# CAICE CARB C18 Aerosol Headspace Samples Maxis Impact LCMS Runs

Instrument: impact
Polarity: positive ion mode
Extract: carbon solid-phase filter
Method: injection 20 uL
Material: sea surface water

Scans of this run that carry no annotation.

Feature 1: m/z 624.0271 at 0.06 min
393.9708 2, 475.9923 3, 477.9899 5, 540.0054 11, 558.0184 3, 622.0291 100, 624.0311 3

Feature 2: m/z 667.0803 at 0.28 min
187.9561 6, 191.9657 5, 242.9380 5, 329.9476 4, 371.0251 4, 416.0029 4, 420.8596 5, 435.9765 4, 455.9928 6, 539.9992 13, 541.0205 6, 558.0273 7, 580.7825 4, 602.0272 5, 621.8880 4, 622.0280 100, 623.0294 22, 624.0471 6

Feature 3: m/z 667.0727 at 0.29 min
146.9011 4, 164.9582 3, 280.8548 4, 310.9905 4, 330.9380 3, 390.2034 4, 393.9680 4, 395.9608 4, 413.9563 3, 416.9705 4, 431.7352 3, 477.9843 5, 540.0004 19, 558.0156 4, 621.8610 3, 622.0270 100, 623.0338 21, 624.0353 5

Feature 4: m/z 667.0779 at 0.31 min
225.9870 3, 254.8234 3, 269.9445 3, 371.9640 3, 393.9675 3, 413.9653 3, 414.7829 3, 415.9763 4, 475.9836 5, 539.5800 3, 540.0110 12, 540.9985 6, 622.0266 100, 622.1180 4, 622.3789 4, 623.0299 22, 624.0163 3, 626.5032 3

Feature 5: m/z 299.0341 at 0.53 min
113.0402 5, 122.0725 6, 150.1192 5, 156.0931 4, 163.1550 4, 180.9799 4, 181.2077 7, 182.9832 5, 198.9948 100, 199.9950 9, 200.9450 5, 200.9923 31, 201.9948 7, 208.9891 67, 209.9848 14, 210.9867 29, 228.0184 4, 299.0333 24

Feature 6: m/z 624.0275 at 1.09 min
393.9700 3, 415.9718 2, 455.9870 3, 475.9948 3, 477.9899 4, 540.0062 13, 558.0161 5, 622.0287 100, 624.0327 2

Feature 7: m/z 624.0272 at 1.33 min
393.9696 4, 413.9760 2, 455.9867 3, 475.9925 3, 477.9886 5, 540.0051 13, 558.0154 4, 622.0285 100, 624.0333 3

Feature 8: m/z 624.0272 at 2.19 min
393.9708 4, 413.9773 2, 455.9853 2, 475.9930 3, 477.9879 5, 540.0060 12, 558.0153 4, 622.0287 100, 624.0337 2

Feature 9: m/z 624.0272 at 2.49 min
393.9709 3, 413.9754 2, 415.9731 2, 455.9859 4, 475.9942 3, 477.9900 4, 540.0056 14, 558.0169 4, 622.0287 100, 624.0321 3

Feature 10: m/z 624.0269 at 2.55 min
393.9684 3, 415.9738 2, 455.9885 2, 475.9942 3, 477.9886 4, 540.0056 10, 558.0148 4, 622.0292 100

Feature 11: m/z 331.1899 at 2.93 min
118.8510 12, 131.0612 23, 132.0683 44, 133.0747 16, 138.0976 10, 139.1136 11, 145.0738 22, 149.0593 16, 157.0784 25, 183.0942 10, 184.1030 16, 187.1172 9, 190.1624 10, 199.1257 100, 203.1498 10, 265.1454 10, 329.2974 13, 331.1931 63

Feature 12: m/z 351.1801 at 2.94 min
163.9788 14, 215.1318 13, 217.1397 15, 224.0966 13, 230.1252 16, 238.1175 16, 240.9736 16, 244.2101 14, 246.9774 14, 251.1228 14, 267.1204 19, 273.1129 21, 292.1961 14, 307.1752 14, 315.1645 21, 323.1924 63, 333.1753 46, 351.1831 100

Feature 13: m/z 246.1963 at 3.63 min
98.9758 4, 102.9257 3, 114.1273 13, 120.1445 4, 132.0655 4, 133.0481 2, 133.0766 100, 134.0789 12, 135.0812 3, 139.1138 3, 145.0758 6, 147.9027 4, 159.0861 4, 170.1550 4, 189.1220 4, 204.0836 5, 230.1764 3, 246.1969 4

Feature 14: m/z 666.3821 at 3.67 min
53.0211 12, 103.0377 10, 117.0930 11, 131.0762 10, 151.0416 11, 175.0981 16, 177.1117 14, 182.9492 10, 191.0879 11, 316.9522 10, 416.9445 10, 474.8297 11, 558.0153 10, 560.8300 11, 585.0460 10, 622.0312 100, 623.0354 18, 649.3676 14

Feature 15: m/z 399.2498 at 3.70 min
120.9743 10, 131.0572 9, 132.0676 15, 133.0766 12, 145.0772 24, 172.0982 9, 183.0891 10, 186.1213 9, 199.1285 15, 200.1850 9, 213.1394 15, 247.1714 9, 247.2089 11, 262.2023 10, 267.1863 16, 281.2271 11, 286.8943 9, 399.2556 100

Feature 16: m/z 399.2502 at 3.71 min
131.0609 64, 132.0688 72, 132.1002 52, 133.0687 38, 145.0769 45, 146.0818 37, 172.1044 43, 173.1006 46, 184.0994 47, 185.1045 42, 199.1237 100, 200.1222 65, 227.1634 38, 239.1653 40, 255.1803 46, 267.1922 40, 292.9923 44, 304.8979 47

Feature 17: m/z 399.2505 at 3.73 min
81.9079 8, 105.0672 8, 105.9312 8, 131.0668 7, 132.0683 15, 133.0751 9, 143.0915 8, 157.0809 8, 173.0961 9, 199.1213 16, 200.1327 8, 214.1493 9, 255.1853 11, 256.9705 8, 265.1017 8, 267.1807 8, 291.0689 8, 399.2534 100

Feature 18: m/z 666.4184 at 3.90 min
103.0724 17, 147.0990 15, 165.1191 9, 177.1172 9, 221.1377 9, 247.9347 8, 412.8291 9, 435.9514 8, 455.8194 9, 502.0609 8, 504.8450 8, 515.8688 9, 540.0062 14, 558.0049 9, 621.5655 8, 622.0251 100, 623.0331 25, 649.3795 8

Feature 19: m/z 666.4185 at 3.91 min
103.0791 8, 133.0848 6, 147.1001 7, 158.9607 6, 177.1135 7, 241.9131 6, 248.1915 7, 362.8962 6, 370.9522 6, 419.8606 7, 494.5415 6, 540.0092 13, 621.6746 6, 622.0247 100, 623.0223 21, 623.0349 13, 624.0141 9, 637.7570 7

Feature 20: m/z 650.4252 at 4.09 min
128.9807 4, 131.1032 4, 133.0860 4, 228.9801 4, 235.1597 4, 240.9675 5, 264.8589 4, 321.9811 4, 394.9231 4, 455.9852 4, 477.9803 5, 511.4745 4, 540.0054 11, 622.0283 100, 622.4829 5, 623.0258 17, 624.0376 4, 646.2667 4

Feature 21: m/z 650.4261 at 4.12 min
133.0849 4, 175.0933 4, 176.0412 5, 177.1077 4, 205.0874 5, 329.9622 4, 331.1982 4, 388.8256 4, 436.7986 5, 448.8369 4, 477.9671 5, 478.0049 9, 499.9198 5, 529.7905 5, 540.0009 18, 541.0078 5, 622.0267 100, 623.0309 16

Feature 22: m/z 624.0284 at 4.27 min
393.9705 3, 415.9755 2, 455.9872 2, 477.9912 5, 540.0073 11, 558.0146 4, 622.0288 100, 624.0336 3

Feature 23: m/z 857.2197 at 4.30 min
203.1429 2, 219.1760 100, 220.1797 17, 221.1845 3, 622.0280 28, 623.0319 6

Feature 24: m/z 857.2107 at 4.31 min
203.1424 2, 219.1756 100, 220.1785 18, 221.1783 4, 622.0299 28, 623.0370 7

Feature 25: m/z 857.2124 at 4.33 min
78.8698 4, 92.9780 3, 108.9798 3, 155.0835 3, 179.9650 3, 192.8648 3, 203.0791 3, 203.1471 4, 218.8519 3, 219.1763 100, 220.1800 28, 221.1860 3, 622.0274 18, 622.1396 3, 623.0311 8, 643.9838 3, 662.8207 3, 674.9887 3

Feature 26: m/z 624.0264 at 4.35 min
393.9742 4, 415.9723 2, 455.9872 3, 475.9944 3, 477.9931 4, 540.0068 14, 541.0100 3, 558.0154 4, 622.0300 100, 624.0341 2

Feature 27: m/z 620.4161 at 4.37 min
125.9913 7, 186.9628 6, 289.9415 13, 290.9334 9, 291.9371 6, 331.9574 19, 333.9536 7, 393.9686 27, 395.9690 8, 413.9801 16, 415.9733 23, 455.9846 15, 475.9924 18, 477.9885 49, 540.0055 100, 541.0089 12, 558.0158 35, 559.0207 7

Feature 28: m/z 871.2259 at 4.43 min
217.1596 2, 233.1919 100, 234.1947 22, 235.1974 5, 622.0246 11

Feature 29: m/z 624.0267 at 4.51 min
331.9562 2, 393.9694 4, 415.9712 3, 455.9849 4, 475.9929 3, 477.9909 4, 540.0058 14, 558.0140 5, 622.0291 100, 624.0317 3

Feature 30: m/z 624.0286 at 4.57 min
393.9734 2, 415.9731 3, 455.9865 3, 475.9960 2, 477.9913 6, 540.0071 11, 558.0151 4, 622.0300 100, 624.0353 4

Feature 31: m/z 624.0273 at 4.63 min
331.9549 2, 393.9716 4, 415.9737 3, 455.9880 2, 475.9926 4, 477.9894 6, 540.0065 10, 558.0141 4, 622.0284 100, 624.0316 2

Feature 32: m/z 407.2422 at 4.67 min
161.1341 9, 172.9756 7, 208.0798 7, 221.0802 8, 235.0962 12, 235.1290 8, 236.1073 100, 237.1105 29, 271.1414 9, 289.1449 7, 313.8511 7, 332.1687 7, 383.0284 8, 388.2885 7, 390.2381 7, 392.2291 16, 394.2395 7, 407.2461 84

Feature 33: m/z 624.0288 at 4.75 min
393.9723 4, 413.9770 2, 415.9714 2, 455.9889 2, 475.9909 3, 477.9895 6, 540.0049 14, 558.0133 4, 622.0290 100, 624.0369 3

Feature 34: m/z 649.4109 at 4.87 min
103.0751 12, 147.1012 10, 177.1142 10, 182.9465 11, 212.1384 10, 262.9886 10, 289.9438 10, 320.9723 11, 329.8682 12, 343.1342 10, 380.8625 9, 412.9020 10, 447.0067 11, 498.9648 10, 510.0548 11, 540.0652 12, 583.3300 10, 622.0258 100

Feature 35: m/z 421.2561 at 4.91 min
176.1522 7, 179.1205 7, 188.9470 8, 221.0934 8, 236.1091 66, 237.1190 14, 254.9917 7, 260.0943 7, 302.8528 7, 320.1711 8, 321.2038 7, 374.2532 7, 401.2673 7, 403.2882 7, 406.2352 11, 407.2452 14, 413.3789 6, 421.2588 100

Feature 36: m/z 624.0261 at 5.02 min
331.9549 2, 393.9731 2, 415.9704 2, 455.9889 3, 475.9923 3, 477.9878 4, 540.0060 12, 558.0140 4, 622.0292 100

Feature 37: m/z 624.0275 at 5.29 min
351.9608 3, 393.9721 2, 415.9753 2, 455.9858 3, 475.9947 3, 477.9899 5, 540.0066 10, 558.0193 4, 622.0291 100, 624.0291 2

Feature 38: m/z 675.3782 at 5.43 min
107.9940 5, 151.8737 6, 171.1041 7, 235.1812 8, 243.1508 27, 244.1526 8, 261.1594 14, 317.1978 5, 334.8820 7, 360.9331 6, 397.2526 6, 415.2284 16, 487.2807 14, 488.2836 15, 505.2910 16, 506.2977 10, 571.7798 6, 675.3878 100

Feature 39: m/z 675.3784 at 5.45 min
97.0975 17, 103.0735 10, 125.0919 15, 129.0734 11, 162.1102 10, 235.1812 11, 243.1517 32, 261.1988 19, 317.1914 11, 318.1889 11, 344.9881 16, 379.2129 10, 415.2317 22, 487.2757 33, 493.8787 13, 505.2892 25, 570.7864 11, 675.3806 100

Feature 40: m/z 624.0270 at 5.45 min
477.9905 5, 540.0052 11, 541.0065 2, 558.0153 5, 622.0291 100, 624.0295 2

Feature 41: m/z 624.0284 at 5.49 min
331.9552 2, 393.9738 4, 413.9779 2, 415.9739 4, 455.9863 3, 475.9946 3, 477.9904 5, 540.0065 10, 558.0192 5, 622.0293 100

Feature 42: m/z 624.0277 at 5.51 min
331.9538 3, 393.9709 4, 415.9724 2, 455.9868 3, 475.9948 4, 477.9894 5, 540.0042 13, 558.0128 4, 622.0288 100, 624.0320 3

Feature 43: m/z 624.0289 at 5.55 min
393.9690 2, 455.9883 2, 475.9891 2, 477.9882 4, 540.0023 12, 558.0184 3, 622.0287 100

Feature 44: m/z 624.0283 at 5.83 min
331.9550 2, 393.9724 3, 455.9891 3, 475.9926 3, 477.9899 7, 540.0052 13, 541.0089 2, 558.0161 4, 622.0290 100, 624.0332 2

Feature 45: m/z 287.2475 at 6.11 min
114.8424 4, 131.0578 5, 132.0685 15, 139.1091 5, 145.0796 6, 158.0470 4, 159.0937 5, 190.9834 5, 201.1371 4, 213.1881 4, 215.1670 5, 243.1436 4, 244.1980 5, 247.0964 4, 259.8475 5, 272.2003 4, 285.2228 4, 287.2500 100

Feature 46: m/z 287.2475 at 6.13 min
51.0713 6, 107.0826 7, 132.0704 16, 133.0711 11, 145.0749 6, 146.0828 6, 157.0262 6, 168.9226 7, 176.0203 4, 176.1681 8, 179.0887 6, 201.0554 6, 204.1774 5, 215.1408 4, 221.1143 6, 257.1397 7, 260.0848 6, 287.2502 100

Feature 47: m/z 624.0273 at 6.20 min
393.9721 3, 415.9726 2, 455.9868 2, 475.9908 3, 477.9870 4, 540.0056 12, 558.0150 3, 622.0290 100

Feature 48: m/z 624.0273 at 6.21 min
331.9529 2, 393.9735 3, 413.9817 3, 455.9902 3, 477.9918 6, 540.0048 14, 541.0067 2, 558.0177 4, 622.0286 100, 624.0323 3

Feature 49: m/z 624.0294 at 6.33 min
331.9571 3, 333.9521 3, 393.9719 4, 415.9719 3, 455.9884 3, 475.9911 3, 477.9877 5, 540.0049 12, 558.0178 5, 622.0278 100, 624.0385 5

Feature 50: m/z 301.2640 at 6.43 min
132.0683 11, 132.0888 5, 134.1030 6, 145.0772 11, 158.1070 6, 198.9993 6, 204.1859 6, 208.9883 5, 211.0132 7, 212.2383 11, 236.8889 7, 238.8118 7, 240.9368 8, 256.7156 5, 259.0019 6, 282.2818 6, 289.0201 5, 301.2646 100

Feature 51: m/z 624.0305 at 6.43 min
331.9551 2, 393.9737 3, 413.9747 3, 415.9680 2, 455.9875 2, 475.9882 2, 477.9875 6, 540.0035 10, 558.0167 4, 622.0292 100

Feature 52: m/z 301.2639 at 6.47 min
91.0550 7, 91.9627 5, 113.0614 5, 132.0693 13, 133.0703 6, 137.0924 6, 141.1240 5, 145.0804 13, 158.0870 7, 159.0893 7, 176.9343 5, 198.9883 6, 200.9285 5, 210.9324 6, 212.2382 9, 273.1296 5, 281.1771 7, 301.2655 100

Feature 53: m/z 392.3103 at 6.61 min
104.9939 14, 108.0913 13, 161.0184 14, 162.9037 14, 172.9891 17, 173.1042 16, 209.1314 13, 213.8828 13, 229.2032 11, 278.8510 11, 293.1083 14, 293.8817 15, 320.2996 12, 324.7600 15, 334.2602 13, 376.2618 17, 390.2941 15, 392.3099 100

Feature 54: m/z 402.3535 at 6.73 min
117.9608 10, 172.9824 9, 176.1100 9, 199.1173 9, 215.1612 11, 234.8946 9, 236.1122 10, 238.1792 10, 269.9381 9, 283.2628 100, 284.2675 24, 284.2933 11, 297.9073 9, 323.1491 9, 343.8786 9, 368.0015 20, 375.2657 10, 400.3119 9

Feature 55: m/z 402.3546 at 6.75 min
95.0896 12, 104.9918 14, 105.1161 11, 176.1126 12, 183.0993 13, 189.1247 11, 235.1080 15, 262.9048 12, 271.7150 12, 283.2247 12, 283.2635 100, 284.2669 36, 323.1536 13, 324.1608 14, 356.3275 12, 384.3220 13, 387.2551 13, 392.2841 12

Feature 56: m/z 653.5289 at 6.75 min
104.9883 15, 184.8869 10, 186.9926 11, 253.2103 9, 268.9980 9, 285.1984 10, 302.2215 16, 302.2717 9, 303.2231 16, 311.1518 11, 398.1823 11, 408.9235 9, 424.9529 9, 425.9045 10, 439.2294 9, 623.0220 12, 637.5463 9, 653.5359 100

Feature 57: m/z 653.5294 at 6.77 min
61.9764 19, 129.9929 13, 186.9869 12, 195.1417 12, 241.7431 14, 269.0111 12, 302.2246 34, 303.2302 14, 323.1612 39, 324.1616 13, 336.3099 13, 348.9825 13, 405.1646 14, 487.1551 15, 498.1169 14, 507.3057 13, 651.1541 20, 653.5302 100

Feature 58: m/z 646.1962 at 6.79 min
152.0429 13, 160.0433 13, 177.1122 13, 225.1481 15, 244.9694 13, 279.0606 14, 314.1971 18, 359.0582 13, 391.0373 100, 392.0532 30, 418.7658 16, 435.0666 62, 439.1406 20, 481.1445 19, 484.7841 14, 563.1506 16, 629.1617 46, 644.0301 21

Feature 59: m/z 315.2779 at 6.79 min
66.0603 4, 99.9755 4, 132.0683 4, 145.0795 11, 147.0844 4, 147.1110 3, 149.0638 4, 161.1168 4, 179.0781 5, 196.1348 5, 242.0990 4, 243.1769 5, 245.7325 5, 256.9567 4, 271.2107 4, 299.2138 4, 313.2250 5, 315.2816 100

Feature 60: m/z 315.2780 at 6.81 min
74.8859 5, 98.9768 8, 121.0268 8, 132.0698 12, 145.0765 6, 146.0828 7, 147.1109 6, 181.8160 6, 201.1315 6, 214.1619 6, 216.9471 6, 233.0818 7, 263.1725 5, 273.0541 6, 274.9171 6, 292.3295 6, 299.2290 6, 315.2808 100

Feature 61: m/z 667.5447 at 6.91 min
104.9915 9, 185.1670 5, 228.9776 5, 272.0170 5, 286.9654 5, 291.9521 5, 299.2126 9, 316.1954 5, 316.2423 44, 317.2401 11, 422.9391 5, 423.3032 5, 426.3689 5, 523.2668 5, 622.0447 7, 664.4921 5, 665.4459 5, 667.5501 100

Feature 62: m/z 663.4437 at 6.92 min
186.9977 32, 221.1441 35, 230.8621 28, 254.9896 28, 268.9975 44, 299.2165 29, 300.2186 28, 316.2388 87, 333.1493 29, 338.9608 28, 394.8765 30, 416.8638 31, 439.2050 50, 491.2846 38, 496.9465 28, 622.0309 100, 660.4897 28, 661.0724 32

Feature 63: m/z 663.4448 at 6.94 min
138.1259 25, 158.9735 29, 186.8838 26, 248.9632 22, 262.9781 34, 270.2096 22, 316.2388 100, 335.2936 30, 340.9648 25, 348.9048 25, 364.9300 22, 422.2642 25, 437.8474 25, 454.9121 22, 502.8854 22, 524.8326 22, 603.7300 24, 622.0329 72

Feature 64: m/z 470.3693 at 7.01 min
50.9563 3, 95.0809 5, 97.0623 5, 119.0607 88, 120.0662 7, 127.1133 5, 140.1099 4, 147.1182 5, 149.1367 6, 222.9645 5, 226.2169 5, 229.1752 6, 285.2264 3, 305.9930 3, 317.2804 5, 453.3510 10, 454.3531 7, 470.3754 100

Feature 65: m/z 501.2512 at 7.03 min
155.0863 12, 161.0815 12, 172.9805 11, 186.9977 10, 223.0722 12, 223.0933 13, 256.9677 11, 282.2120 11, 311.2960 11, 338.9747 11, 349.3247 10, 399.1197 12, 418.9490 10, 420.9662 12, 455.2769 11, 458.0772 12, 493.6980 12, 501.2567 100

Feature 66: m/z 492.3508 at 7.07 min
119.0593 19, 137.1366 16, 148.1086 17, 159.0792 16, 161.0182 18, 164.9169 18, 184.8880 31, 185.8869 18, 194.8722 20, 232.9480 16, 246.9681 16, 330.9741 18, 355.2172 19, 421.2348 15, 474.3225 17, 489.3680 17, 490.4595 16, 492.3540 100

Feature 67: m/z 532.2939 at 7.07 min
119.0940 9, 180.9749 9, 184.9797 10, 246.0846 9, 274.1308 11, 337.8828 9, 344.9819 10, 353.1851 9, 413.1888 10, 414.2431 16, 416.2412 9, 433.1534 10, 433.7910 9, 448.3528 9, 459.0346 10, 467.1478 10, 517.3150 9, 532.2981 100

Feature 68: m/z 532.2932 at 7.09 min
123.0765 10, 222.9691 10, 229.1262 9, 247.1526 11, 287.9157 10, 295.1816 9, 304.9847 10, 323.1634 11, 332.3358 11, 337.2367 13, 344.9849 11, 349.2016 11, 363.1502 9, 396.2458 11, 414.2502 12, 415.2781 12, 416.2453 11, 532.2984 100

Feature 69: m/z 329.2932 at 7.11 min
91.0514 6, 104.9928 6, 132.0750 8, 133.0733 8, 135.0858 8, 145.0831 12, 145.1014 5, 146.0852 9, 148.0917 6, 162.1000 6, 164.9199 7, 184.8971 12, 199.1201 6, 229.1969 6, 240.2698 17, 290.9434 6, 309.2641 6, 329.2946 100

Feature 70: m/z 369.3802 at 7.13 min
85.9079 7, 123.1184 9, 132.0704 9, 154.0823 7, 180.1786 9, 209.9833 8, 210.2023 8, 215.2108 10, 220.9723 7, 223.9173 8, 228.1956 8, 255.2013 7, 269.0013 8, 302.1473 7, 317.6996 9, 324.3288 100, 325.3313 37, 369.3810 23

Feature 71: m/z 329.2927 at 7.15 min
53.9607 33, 95.0839 27, 104.9930 30, 132.0672 100, 145.0033 26, 145.0779 70, 149.0662 23, 151.1517 29, 152.9073 24, 168.1766 36, 177.1858 23, 184.8926 39, 187.1284 23, 275.9105 26, 283.1681 23, 305.2559 24, 311.2152 44, 327.2807 28

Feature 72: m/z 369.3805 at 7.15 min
102.0923 8, 104.9939 8, 132.0477 9, 133.1102 10, 145.0919 8, 182.1245 8, 194.2345 7, 205.0707 8, 209.2032 8, 235.9230 8, 283.2684 10, 290.8725 8, 313.2602 10, 324.1188 8, 324.3278 100, 324.3801 9, 325.3322 41, 325.3766 9

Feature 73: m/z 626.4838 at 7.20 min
103.0751 16, 147.9599 12, 168.0064 13, 228.9803 12, 241.2055 12, 243.1480 18, 254.9950 13, 255.1379 11, 275.1750 16, 366.9801 11, 416.9757 16, 455.9726 24, 457.0050 14, 541.0271 15, 542.0220 15, 623.0328 100, 624.0322 35, 626.4785 30

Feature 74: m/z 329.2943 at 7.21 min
104.9919 10, 105.0326 10, 115.0513 13, 129.0576 11, 132.0637 11, 145.0823 16, 147.9998 12, 149.0579 15, 172.1061 13, 173.1015 12, 191.0989 15, 225.0495 14, 240.2724 30, 244.0862 12, 277.2166 10, 286.8574 11, 311.2211 13, 329.2954 100
